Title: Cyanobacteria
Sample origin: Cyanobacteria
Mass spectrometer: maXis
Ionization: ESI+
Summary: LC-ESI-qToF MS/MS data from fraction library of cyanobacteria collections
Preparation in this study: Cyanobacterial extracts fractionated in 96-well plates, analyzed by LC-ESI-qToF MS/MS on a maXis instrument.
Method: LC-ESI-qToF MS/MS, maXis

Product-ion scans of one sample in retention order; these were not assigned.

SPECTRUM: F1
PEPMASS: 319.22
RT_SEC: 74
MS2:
162.97[100] | 240.98[43] |
180.98[37] | 163.98[13] |
242.99[12] | 198.99[12] |
259.00[11] | 319.23[10] |
241.99[9] | 110.42[9] |
109.19[8] | 273.42[8] |
164.00[8] | 53.49[8] |
242.11[7] | 285.27[7] |
147.96[7] | 148.00[7] |
239.12[7] | 137.01[7] |
185.94[7] | 138.94[7] |
134.98[7] | 245.93[7] |
247.02[7] | 164.97[6] |
243.45[6] | 284.90[6] |
241.14[6] | 256.95[6] |
319.16[6] | 251.92[6] |
269.89[6] | 242.02[6] |
251.86[5] | 253.63[5]
END

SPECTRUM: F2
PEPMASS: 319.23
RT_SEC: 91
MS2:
162.97[100] | 240.99[46] |
180.98[20] | 319.23[9] |
223.05[8] | 47.16[7] |
163.98[7] | 317.18[7] |
134.98[7] | 245.04[7] |
257.98[7] | 234.66[7] |
237.12[7] | 117.07[6] |
270.89[6] | 140.91[6] |
207.03[6] | 180.93[6] |
300.94[6] | 119.97[6] |
226.96[6] | 259.00[6] |
242.98[6] | 57.67[5] |
167.76[5] | 199.00[5] |
241.16[5]
END

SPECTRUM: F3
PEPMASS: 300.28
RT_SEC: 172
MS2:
300.28[100] | 162.97[14] |
140.15[13] | 280.68[10] |
209.09[9] | 220.93[9] |
189.96[8] | 206.03[8] |
220.04[8] | 257.24[8] |
271.16[8] | 276.96[8] |
280.02[8] | 196.92[8] |
268.48[8] | 272.43[8] |
281.94[8] | 165.10[8] |
257.97[8] | 258.26[8] |
276.02[8] | 275.26[7] |
275.99[7] | 278.06[7] |
136.98[7] | 223.09[7] |
241.00[7] | 185.06[7] |
225.09[7] | 242.01[7] |
265.92[7] | 275.11[7] |
281.01[7] | 298.31[7] |
177.96[7] | 238.99[7]
END

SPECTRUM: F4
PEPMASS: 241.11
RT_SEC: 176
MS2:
241.10[100] | 162.97[41] |
180.98[30] | 239.16[10] |
179.11[9] | 184.04[8] |
184.09[8] | 237.06[7] |
133.10[7] | 189.14[7] |
59.28[7] | 111.08[7] |
204.96[7] | 177.08[7] |
198.13[6] | 71.11[6] |
197.07[6] | 239.09[6] |
146.01[6] | 163.08[6] |
183.06[6] | 128.02[6] |
162.56[6] | 203.11[6] |
206.92[6] | 239.12[6] |
241.21[6] | 137.07[6] |
186.92[6] | 202.04[6] |
217.08[6] | 229.09[6] |
229.60[5] | 120.98[5] |
123.59[5] | 158.11[5]
END

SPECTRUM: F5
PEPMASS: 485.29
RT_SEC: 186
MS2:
413.26[100] | 470.29[64] |
430.29[39] | 226.98[38] |
168.09[37] | 376.52[34] |
485.28[34] | 293.25[33] |
401.38[32] | 188.15[31] |
174.58[30] | 409.10[29] |
165.02[28] | 225.09[28] |
219.96[27] | 227.15[26] |
360.04[26] | 260.09[26] |
414.27[26] | 464.09[26] |
302.04[25] | 348.53[25] |
185.99[25] | 211.13[25] |
370.84[25] | 302.63[24] |
387.21[24] | 443.13[24] |
448.30[24] | 485.23[24] |
198.80[24] | 405.16[24] |
292.67[23] | 439.29[23] |
483.78[23] | 130.04[22]
END

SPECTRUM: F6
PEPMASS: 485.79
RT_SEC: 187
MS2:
413.27[100] | 285.24[59] |
470.28[48] | 319.11[45] |
241.59[44] | 262.10[44] |
402.24[42] | 261.14[41] |
412.29[41] | 426.45[40] |
338.28[40] | 319.62[36] |
386.49[36] | 426.19[36] |
471.28[35] | 361.63[35] |
453.19[35] | 240.46[34] |
418.87[34] | 442.22[34] |
215.08[33] | 223.14[33] |
468.25[33] | 73.58[31] |
219.66[31] | 315.16[31] |
317.12[31] | 387.79[31] |
374.67[31] | 410.31[31] |
152.94[30] | 223.06[30] |
448.07[30] | 470.97[30] |
209.13[29] | 351.13[29]
END

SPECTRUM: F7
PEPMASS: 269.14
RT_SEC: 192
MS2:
269.14[100] | 141.05[10] |
155.11[9] | 267.12[8] |
230.96[8] | 269.08[7] |
204.15[6] | 186.04[6] |
240.04[6] | 113.14[6] |
205.11[6] | 131.20[6] |
193.12[6] | 251.20[6] |
261.40[6] | 108.06[5] |
189.07[5] | 195.10[5] |
225.68[5] | 226.02[5] |
226.12[5] | 229.20[5] |
192.05[5] | 231.15[5] |
157.08[5] | 223.10[5] |
107.39[5] | 215.18[5] |
181.06[5] | 137.09[5] |
167.07[5] | 211.13[5] |
211.35[5] | 267.16[5] |
219.07[5] | 224.93[5]
END

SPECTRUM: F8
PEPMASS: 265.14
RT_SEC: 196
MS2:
265.14[100] | 265.10[12] |
263.13[12] | 263.16[11] |
172.12[11] | 222.09[10] |
227.14[10] | 248.18[10] |
164.57[10] | 101.00[10] |
245.16[10] | 196.13[9] |
115.07[9] | 212.12[9] |
162.98[9] | 71.81[9] |
246.92[9] | 247.00[9] |
147.12[8] | 99.04[8] |
180.11[8] | 149.10[8] |
207.14[8] | 220.14[8] |
185.12[7] | 205.16[7] |
147.10[7] | 241.11[7] |
134.99[6] | 263.07[5]
END

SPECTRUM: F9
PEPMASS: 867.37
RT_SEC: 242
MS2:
453.17[100] | 454.17[32] |
437.20[10] | 456.16[8] |
455.17[7] | 793.44[7] |
579.74[6] | 453.25[6] |
753.61[6] | 730.84[6] |
801.08[6] | 749.75[6] |
765.16[6] | 319.13[5] |
399.21[5] | 671.37[5] |
731.70[5] | 354.87[5] |
772.67[5] | 321.18[5] |
439.21[5] | 452.76[5] |
736.86[5] | 295.18[5] |
720.70[5] | 776.65[5] |
453.02[5] | 662.66[5] |
729.48[5]
END

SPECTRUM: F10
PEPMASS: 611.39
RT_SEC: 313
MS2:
325.17[100] | 229.07[92] |
307.16[81] | 211.06[68] |
343.18[49] | 247.09[32] |
326.17[30] | 383.17[23] |
341.17[23] | 344.18[20] |
243.09[16] | 575.36[14] |
479.26[14] | 323.15[13] |
199.06[13] | 384.18[12] |
235.09[12] | 309.20[11] |
245.07[11] | 331.18[11] |
230.08[10] | 480.27[10] |
212.06[10] | 329.15[10] |
361.21[9] | 181.05[9] |
355.18[8] | 63.00[8] |
308.17[8] | 251.11[8] |
218.19[7] | 248.09[7] |
248.27[7] | 64.72[7] |
90.93[7] | 257.10[7]
END

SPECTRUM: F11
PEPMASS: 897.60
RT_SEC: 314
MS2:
211.06[100] | 611.38[91] |
325.17[76] | 229.07[69] |
307.16[55] | 612.38[46] |
247.08[26] | 331.19[25] |
383.17[25] | 343.18[25] |
479.27[24] | 384.17[17] |
243.09[17] | 326.17[17] |
575.36[14] | 261.10[13] |
329.17[12] | 225.08[12] |
371.17[12] | 613.39[11] |
497.29[10] | 309.16[10] |
327.17[9] | 212.07[9] |
481.27[9] | 185.05[9] |
344.18[9] | 480.27[8] |
308.16[8] | 337.16[8] |
231.08[8] | 200.34[8] |
217.08[8] | 167.18[8] |
353.17[8] | 241.08[7]
END

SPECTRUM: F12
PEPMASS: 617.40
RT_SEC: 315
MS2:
331.19[100] | 333.20[26] |
332.19[25] | 217.08[14] |
229.08[13] | 309.20[13] |
188.08[11] | 187.07[11] |
211.07[7] | 230.09[7] |
145.02[7] | 313.17[6] |
333.24[6] | 247.17[5] |
205.06[5] | 331.57[5] |
75.18[5] | 331.25[5] |
116.99[5] | 316.19[5] |
90.74[4] | 231.12[4] |
235.10[4] | 338.13[4] |
212.07[4] | 72.71[4] |
233.08[4] | 246.16[4] |
251.09[4] | 289.14[4] |
334.09[4] | 315.19[4] |
334.21[4] | 372.21[4] |
159.03[4] | 138.48[4]
END

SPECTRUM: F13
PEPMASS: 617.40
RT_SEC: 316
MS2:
331.18[100] | 229.08[39] |
332.19[21] | 217.08[20] |
333.20[19] | 313.17[18] |
315.19[14] | 287.16[12] |
246.16[12] | 314.18[11] |
309.21[11] | 145.03[9] |
206.12[8] | 349.16[8] |
315.16[8] | 542.76[8] |
103.98[7] | 188.73[7] |
88.26[7] | 188.08[7] |
230.08[7] | 305.31[7] |
617.39[7] | 331.24[6] |
215.06[6] | 569.33[6] |
214.06[6] | 334.21[6] |
51.49[6] | 486.73[6] |
219.08[6] | 280.09[6] |
310.92[6] | 311.15[6] |
301.99[6] | 498.95[6]
END

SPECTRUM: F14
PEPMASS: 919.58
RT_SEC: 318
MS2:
639.39[100] | 633.36[93] |
790.01[85] | 325.17[83] |
331.16[71] | 678.98[69] |
367.18[65] | 331.16[59] |
674.24[54] | 405.16[53] |
501.26[53] | 307.16[52] |
306.42[50] | 490.26[50] |
350.17[49] | 631.32[49] |
754.28[48] | 331.26[47] |
291.13[45] | 383.18[45] |
489.23[45] | 725.65[45] |
201.09[44] | 313.19[44] |
637.12[44] | 717.20[44] |
365.12[43] | 418.16[43] |
630.37[43] | 128.95[42] |
310.20[42] | 327.14[42] |
611.36[42] | 634.27[42] |
229.08[41] | 321.17[41]
END

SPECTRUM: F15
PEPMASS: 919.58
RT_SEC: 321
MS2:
633.37[100] | 247.08[37] |
639.38[33] | 229.08[32] |
405.15[29] | 325.17[27] |
611.38[24] | 634.37[23] |
224.07[23] | 391.13[22] |
789.99[22] | 463.24[20] |
211.06[19] | 502.26[19] |
459.27[17] | 206.87[17] |
472.10[16] | 212.06[15] |
521.21[15] | 635.37[15] |
197.05[15] | 217.10[15] |
349.16[15] | 486.96[15] |
387.09[15] | 251.09[14] |
251.06[14] | 435.16[14] |
289.10[14] | 363.13[14] |
416.16[14] | 637.32[14] |
728.50[14] | 163.04[13] |
348.15[13] | 479.26[13]
END

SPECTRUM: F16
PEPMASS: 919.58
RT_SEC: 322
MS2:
307.16[100] | 331.19[87] |
309.20[81] | 405.16[71] |
331.15[69] | 633.37[62] |
634.37[62] | 313.17[60] |
227.07[48] | 421.15[44] |
269.10[43] | 502.25[43] |
576.24[41] | 325.17[41] |
542.11[41] | 349.17[39] |
445.14[39] | 501.25[39] |
777.66[39] | 385.20[38] |
597.35[38] | 102.53[37] |
519.24[37] | 150.97[36] |
211.06[36] | 230.08[36] |
424.22[36] | 789.96[36] |
375.07[35] | 419.23[35] |
575.37[35] | 635.38[35] |
65.18[34] | 227.00[34] |
327.15[34] | 467.63[34]
END

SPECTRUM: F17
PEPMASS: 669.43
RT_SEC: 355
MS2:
357.20[100] | 228.11[45] |
358.21[30] | 245.11[17] |
229.11[9] | 339.18[8] |
227.10[8] | 316.16[8] |
55.71[7] | 340.19[7] |
247.06[7] | 262.20[7] |
285.64[7] | 243.09[7] |
103.99[6] | 116.99[6] |
231.22[6] | 279.09[6] |
190.06[6] | 347.17[6] |
377.18[6] | 239.35[6] |
285.20[6] | 334.19[6] |
175.04[5] | 253.06[5] |
332.17[5] | 349.15[5] |
363.25[5] | 269.12[5] |
337.18[5] | 201.08[5] |
304.31[5] | 358.15[5] |
176.59[5] | 260.11[5]
END

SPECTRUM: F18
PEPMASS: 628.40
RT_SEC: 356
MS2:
316.17[100] | 335.22[50] |
332.14[27] | 317.17[22] |
336.22[17] | 206.13[13] |
333.14[11] | 334.14[7] |
337.23[3] | 317.21[3] |
318.20[3]
END

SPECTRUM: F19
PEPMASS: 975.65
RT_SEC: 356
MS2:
351.18[100] | 251.09[62] |
663.41[61] | 269.11[58] |
333.17[54] | 257.11[42] |
669.43[30] | 239.09[28] |
369.19[24] | 352.19[24] |
433.22[23] | 221.08[20] |
664.41[20] | 533.32[18] |
421.23[17] | 545.31[17] |
357.21[17] | 370.19[16] |
287.12[16] | 451.24[15] |
434.23[15] | 422.23[13] |
516.31[12] | 463.24[12] |
339.19[12] | 275.12[11] |
515.30[10] | 243.09[10] |
367.19[9] | 534.32[9] |
317.19[9] | 228.11[9] |
425.23[9] | 439.24[8] |
385.19[8] | 233.09[8]
END

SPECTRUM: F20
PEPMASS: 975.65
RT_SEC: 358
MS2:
351.18[100] | 369.19[70] |
545.31[64] | 251.09[61] |
333.17[59] | 269.11[44] |
287.12[41] | 352.18[32] |
334.18[31] | 533.32[31] |
339.18[27] | 627.38[26] |
357.20[26] | 645.40[24] |
515.31[24] | 370.20[23] |
267.09[21] | 241.07[21] |
257.11[21] | 546.32[21] |
663.41[20] | 563.32[19] |
463.24[18] | 355.18[18] |
669.42[17] | 451.24[17] |
229.08[15] | 423.21[15] |
535.31[15] | 255.09[14] |
547.33[14] | 551.33[13] |
273.10[13] | 649.39[13] |
385.19[12] | 646.40[12]
END

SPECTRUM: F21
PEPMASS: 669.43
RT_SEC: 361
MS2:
357.20[100] | 339.19[40] |
229.08[32] | 269.11[18] |
340.19[18] | 358.21[16] |
257.11[10] | 357.14[10] |
227.10[9] | 317.22[8] |
217.08[8] | 359.21[7] |
669.41[7] | 228.11[7] |
247.13[7] | 103.02[7] |
361.23[7] | 355.18[6] |
219.87[6] | 341.15[6] |
145.02[6] | 309.17[6] |
340.24[6] | 655.49[5] |
138.48[5] | 141.66[5] |
359.16[5] | 177.65[5] |
336.25[5] | 159.04[5] |
177.09[5] | 371.21[5] |
215.44[5] | 218.09[5] |
225.08[5] | 379.25[5]
END

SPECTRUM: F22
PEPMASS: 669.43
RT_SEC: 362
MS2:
357.20[100] | 229.08[49] |
339.19[27] | 358.20[22] |
217.08[15] | 230.08[10] |
340.19[9] | 228.11[8] |
257.11[6] | 357.08[6] |
356.19[5] | 333.18[5] |
377.18[5] | 335.22[4] |
361.24[4] | 251.11[4] |
227.06[4] | 567.30[4] |
130.85[4] | 350.20[4] |
359.18[4] | 111.10[4] |
159.04[4] | 235.09[4] |
365.20[4] | 392.16[4] |
145.02[4] | 336.53[4] |
359.21[4] | 188.07[3] |
239.15[3] | 176.44[3] |
228.31[3] | 231.08[3] |
269.10[3] | 358.14[3]
END

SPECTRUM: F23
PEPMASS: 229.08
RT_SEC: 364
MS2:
211.07[100] | 229.07[82] |
185.10[33] | 176.10[33] |
205.62[26] | 194.11[23] |
155.07[20] | 158.08[19] |
185.60[18] | 196.61[17] |
143.05[15] | 225.08[14] |
145.93[13] | 205.06[13] |
217.07[12] | 211.13[12] |
229.17[12] | 187.10[12] |
212.13[12] | 171.59[11] |
218.62[11] | 133.06[10] |
153.17[10] | 171.37[10] |
187.18[10] | 117.55[10] |
145.05[10] | 153.07[10] |
176.12[10] | 128.07[10] |
165.59[10] | 167.09[10] |
212.06[10] | 144.06[9] |
163.09[9] | 184.58[9]
END

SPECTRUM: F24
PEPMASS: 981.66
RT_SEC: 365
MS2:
229.08[100] | 357.20[84] |
669.43[50] | 670.43[44] |
339.18[38] | 358.20[22] |
357.14[17] | 228.11[17] |
383.18[13] | 506.30[13] |
230.08[12] | 671.43[12] |
436.22[12] | 673.39[11] |
223.08[11] | 269.11[11] |
57.23[10] | 391.22[10] |
199.07[10] | 447.25[10] |
665.43[10] | 288.11[10] |
979.53[10] | 106.17[10] |
206.14[10] | 443.17[10] |
174.06[9] | 261.11[9] |
166.05[9] | 341.20[9] |
334.19[9] | 421.19[9] |
610.28[9] | 648.44[9] |
685.38[9] | 385.18[9]
END

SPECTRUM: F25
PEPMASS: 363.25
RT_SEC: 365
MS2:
363.25[100] | 361.24[57] |
363.18[8] | 293.20[8] |
121.10[6] | 122.10[6] |
251.13[6] | 269.11[6] |
158.97[6] | 317.20[6] |
234.63[6] | 95.48[5] |
221.10[5] | 247.64[5] |
286.32[5] | 325.21[5] |
360.93[5] | 173.13[5] |
181.12[5] | 259.14[5] |
339.14[5] | 339.23[5] |
349.21[5] | 147.05[5] |
328.06[5] | 92.33[5] |
206.89[5] | 277.23[5] |
289.05[5] | 163.11[4] |
177.97[4] | 225.59[4] |
257.11[4] | 360.34[4] |
361.17[4] | 84.86[4]
END

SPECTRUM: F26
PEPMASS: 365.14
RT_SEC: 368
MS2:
365.14[100] | 363.25[23] |
362.24[15] | 325.17[14] |
365.26[12] | 226.96[7] |
288.63[7] | 251.10[7] |
275.05[7] | 349.28[7] |
357.24[7] | 365.34[7] |
278.15[6] | 113.10[6] |
256.17[6] | 346.16[6] |
349.15[6] | 299.15[6] |
231.06[6] | 243.14[6] |
213.72[5] | 243.10[5] |
250.62[5] | 89.42[5] |
326.17[5] | 365.30[5] |
239.63[5] | 244.05[5] |
269.09[5] | 301.22[5] |
313.60[5] | 319.17[5] |
337.68[5] | 98.51[5] |
351.20[5] | 349.20[5]
END

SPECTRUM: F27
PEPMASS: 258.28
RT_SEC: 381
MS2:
258.28[100] | 256.30[70] |
59.97[10] | 174.98[10] |
189.90[10] | 59.68[9] |
219.08[9] | 239.24[9] |
103.07[9] | 167.45[8] |
109.10[8] | 109.43[8] |
139.08[8] | 170.02[8] |
178.99[8] | 218.00[8] |
169.13[8] | 80.38[7] |
106.07[7] | 133.09[7] |
165.43[7] | 190.17[7] |
111.08[7] | 251.53[7] |
157.11[7] | 216.94[7] |
219.56[7] | 95.22[7] |
241.11[7] | 256.25[7] |
161.81[6] | 195.09[6] |
112.40[6] | 185.06[6] |
159.11[6] | 192.44[6]
END

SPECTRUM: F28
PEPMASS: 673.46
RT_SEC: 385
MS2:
359.22[100] | 360.22[28] |
159.03[14] | 361.22[11] |
357.20[11] | 348.20[11] |
335.19[10] | 195.00[10] |
173.05[9] | 245.11[9] |
234.11[9] | 341.21[9] |
285.15[9] | 361.11[8] |
480.95[7] | 159.07[7] |
288.28[7] | 334.01[7] |
359.15[7] | 559.70[7] |
175.67[7] | 338.20[6] |
361.23[6] | 258.10[6] |
355.21[6] | 80.06[6] |
228.11[6] | 373.22[6] |
625.11[6] | 233.52[6] |
400.26[6] | 226.93[6] |
532.28[6] | 215.11[6] |
275.11[6] | 425.08[6]
END

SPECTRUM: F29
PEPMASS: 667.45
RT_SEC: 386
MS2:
353.20[100] | 335.19[97] |
257.11[80] | 275.12[66] |
239.09[60] | 371.21[57] |
439.24[27] | 258.11[22] |
372.21[20] | 535.32[18] |
240.10[18] | 354.21[18] |
227.10[15] | 336.19[15] |
355.21[14] | 253.12[13] |
209.09[13] | 271.12[13] |
285.14[13] | 369.20[12] |
352.19[11] | 195.11[10] |
564.32[10] | 631.41[10] |
359.22[10] | 523.33[10] |
132.62[10] | 401.21[10] |
564.35[9] | 259.11[9] |
370.15[9] | 138.07[9] |
267.13[9] | 276.12[9] |
350.25[9] | 115.04[8]
END

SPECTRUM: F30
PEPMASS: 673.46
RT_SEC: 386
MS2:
359.22[100] | 360.22[27] |
257.11[18] | 361.23[17] |
245.11[13] | 357.20[10] |
337.24[9] | 341.21[9] |
215.10[7] | 116.99[6] |
216.11[6] | 131.00[6] |
358.21[6] | 375.20[5] |
338.25[5] | 231.10[5] |
103.98[4] | 159.08[4] |
112.56[4] | 155.20[4] |
247.14[4] | 259.11[4] |
285.14[4] | 465.28[4] |
229.08[4] | 279.10[4] |
285.10[4] | 337.27[4] |
131.41[4] | 223.12[4] |
232.11[4] | 273.14[4] |
145.03[4] | 339.19[4] |
177.09[4] | 335.19[4]
END

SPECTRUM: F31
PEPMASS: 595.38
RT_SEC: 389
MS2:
595.38[100] | 279.23[13] |
593.47[11] | 198.84[6] |
261.24[5] | 280.23[5] |
280.21[5] | 575.45[5] |
123.11[5] | 295.19[5] |
217.05[5] | 277.21[5] |
113.10[5] | 182.30[5] |
246.10[5] | 305.22[5] |
309.25[5] | 320.28[5] |
479.37[5] | 509.27[5] |
595.29[5] | 93.07[5] |
338.24[5] | 499.13[5] |
579.37[5] | 162.14[5] |
377.34[5] | 199.12[4] |
239.09[4] | 245.10[4] |
319.23[4] | 593.24[4] |
205.70[4] | 359.22[4] |
463.37[4] | 95.08[4]
END

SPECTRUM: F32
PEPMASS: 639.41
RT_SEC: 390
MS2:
639.41[100] | 257.11[9] |
243.11[7] | 637.40[6] |
331.17[5] | 165.75[5] |
322.25[5] | 92.43[5] |
425.24[5] | 171.00[5] |
335.20[5] | 198.62[5] |
249.16[5] | 265.17[5] |
448.01[5] | 285.19[4] |
323.17[4] | 372.09[4] |
327.23[4] | 337.86[4] |
363.21[4] | 369.24[4] |
147.13[4] | 235.12[4] |
356.58[4] | 488.19[4] |
637.20[4] | 155.10[4] |
195.13[4] | 287.13[4] |
353.20[4] | 639.31[4] |
283.11[4] | 329.19[4] |
335.17[4] | 479.38[4]
END

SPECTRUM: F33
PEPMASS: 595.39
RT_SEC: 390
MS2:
595.38[100] | 337.23[14] |
279.23[12] | 593.47[9] |
510.27[7] | 230.11[6] |
595.45[6] | 277.22[6] |
459.98[6] | 286.31[5] |
348.71[5] | 310.26[5] |
313.24[5] | 434.73[5] |
165.13[5] | 393.04[5] |
279.19[5] | 593.32[5] |
280.23[5] | 537.30[5] |
523.36[5] | 243.12[5] |
247.12[5] | 281.20[5] |
294.13[5] | 435.65[5] |
566.28[5] | 595.29[5] |
280.19[4] | 463.38[4] |
572.94[4] | 132.02[4] |
154.87[4] | 203.14[4] |
445.35[4] | 341.24[4]
END

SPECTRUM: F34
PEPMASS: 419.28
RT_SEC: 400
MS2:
419.27[100] | 419.18[21] |
337.23[11] | 149.00[8] |
397.26[8] | 98.87[8] |
134.71[8] | 94.47[7] |
178.04[7] | 286.56[7] |
401.10[7] | 319.14[7] |
378.49[6] | 403.17[6] |
97.00[6] | 229.08[6] |
335.18[6] | 371.21[6] |
171.06[6] | 239.10[6] |
207.10[6] | 245.12[6] |
340.18[6] | 319.26[6] |
139.41[5] | 192.99[5] |
195.14[5] | 178.14[5] |
273.46[5] | 280.05[5] |
319.22[5] | 270.14[5] |
396.69[5] | 353.21[4] |
404.17[4]
END

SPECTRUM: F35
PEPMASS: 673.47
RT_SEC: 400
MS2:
359.22[100] | 229.08[44] |
363.25[22] | 360.22[11] |
341.21[8] | 361.24[7] |
342.21[7] | 135.00[6] |
222.08[6] | 230.09[6] |
337.24[6] | 126.06[5] |
188.58[5] | 217.08[5] |
338.26[5] | 358.37[5] |
158.39[5] | 362.19[5] |
228.03[5] | 627.10[5] |
200.60[5] | 359.17[5] |
403.12[5] | 481.68[5] |
269.09[4] | 496.32[4] |
245.11[4] | 337.20[4] |
522.95[4] | 173.09[4] |
196.88[4] | 254.12[4] |
364.28[4] | 453.21[4] |
591.27[4] | 260.86[4]
END

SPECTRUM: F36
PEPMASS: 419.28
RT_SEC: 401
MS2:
419.28[100] | 419.18[20] |
337.23[18] | 211.07[15] |
319.22[11] | 283.14[10] |
333.17[10] | 258.15[10] |
416.26[9] | 318.63[9] |
95.08[9] | 235.13[9] |
183.15[9] | 155.06[8] |
416.36[8] | 339.23[8] |
207.10[8] | 365.65[8] |
416.20[8] | 208.10[7] |
337.19[7] | 338.24[7] |
195.11[7] | 359.21[7] |
183.08[7] | 284.88[7] |
401.33[7] | 343.22[7] |
314.04[6] | 320.24[6] |
335.19[6] | 417.03[6] |
171.06[5]
END

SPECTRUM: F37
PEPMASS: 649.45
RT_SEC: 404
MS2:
337.23[100] | 649.45[66] |
338.24[19] | 339.24[9] |
207.10[9] | 211.07[6] |
580.13[6] | 649.35[6] |
235.13[5] | 438.28[5] |
503.63[5] | 269.20[5] |
632.42[5] | 298.16[5] |
284.61[4] | 364.28[4] |
241.05[4] | 595.28[4] |
649.16[4] | 107.84[4] |
309.14[4] | 153.07[4] |
305.16[4] | 580.38[4] |
649.57[4] | 207.14[4] |
334.88[4] | 447.14[4] |
345.21[4] | 166.09[4] |
231.20[4] | 263.23[4] |
306.19[4] | 311.25[4] |
511.15[4] | 278.21[4]
END

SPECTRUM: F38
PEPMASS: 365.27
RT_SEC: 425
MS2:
365.27[100] | 267.23[22] |
363.25[18] | 365.19[11] |
235.13[10] | 234.16[9] |
286.31[9] | 226.96[8] |
307.15[8] | 324.27[6] |
192.12[6] | 223.13[6] |
254.87[5] | 329.91[5] |
249.97[5] | 220.14[5] |
268.24[5] | 334.61[5] |
99.89[5] | 250.94[5] |
354.67[5] | 359.17[5] |
151.08[5] | 167.15[5] |
179.11[5] | 75.04[4] |
267.20[4] | 275.17[4] |
305.24[4] | 363.11[4] |
119.06[4] | 308.16[4] |
234.14[4] | 264.93[4] |
357.75[4] | 189.12[4]
END

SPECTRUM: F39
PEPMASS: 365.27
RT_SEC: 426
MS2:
365.27[100] | 363.25[25] |
235.13[17] | 267.23[12] |
363.17[9] | 365.11[7] |
365.18[7] | 364.99[6] |
305.24[6] | 226.95[6] |
73.82[6] | 120.21[6] |
321.96[5] | 307.11[5] |
243.54[5] | 280.99[5] |
89.07[5] | 144.39[5] |
233.65[5] | 307.14[5] |
336.84[5] | 135.08[4] |
175.10[4] | 297.50[4] |
297.66[4] | 337.90[4] |
136.08[4] | 158.96[4] |
261.15[4] | 319.20[4] |
344.15[4] | 99.42[4] |
360.84[4] | 219.09[4] |
233.18[4] | 286.31[4]
END

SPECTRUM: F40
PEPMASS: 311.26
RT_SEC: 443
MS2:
311.26[100] | 309.13[12] |
309.27[9] | 265.26[8] |
309.20[8] | 282.23[4] |
293.39[4] | 111.21[4] |
123.12[4] | 263.42[4] |
200.11[4] | 269.06[4] |
136.04[4] | 199.17[4] |
264.24[4] | 174.59[4] |
231.91[4] | 311.14[4] |
263.31[3] | 311.49[3] |
149.06[3] | 246.90[3] |
286.68[3] | 302.70[3] |
133.10[3] | 140.14[3] |
135.12[3] | 175.15[3] |
227.61[3] | 251.93[3] |
267.28[3] | 286.93[3] |
311.16[3] | 101.10[3] |
162.10[3] | 175.97[3]
END
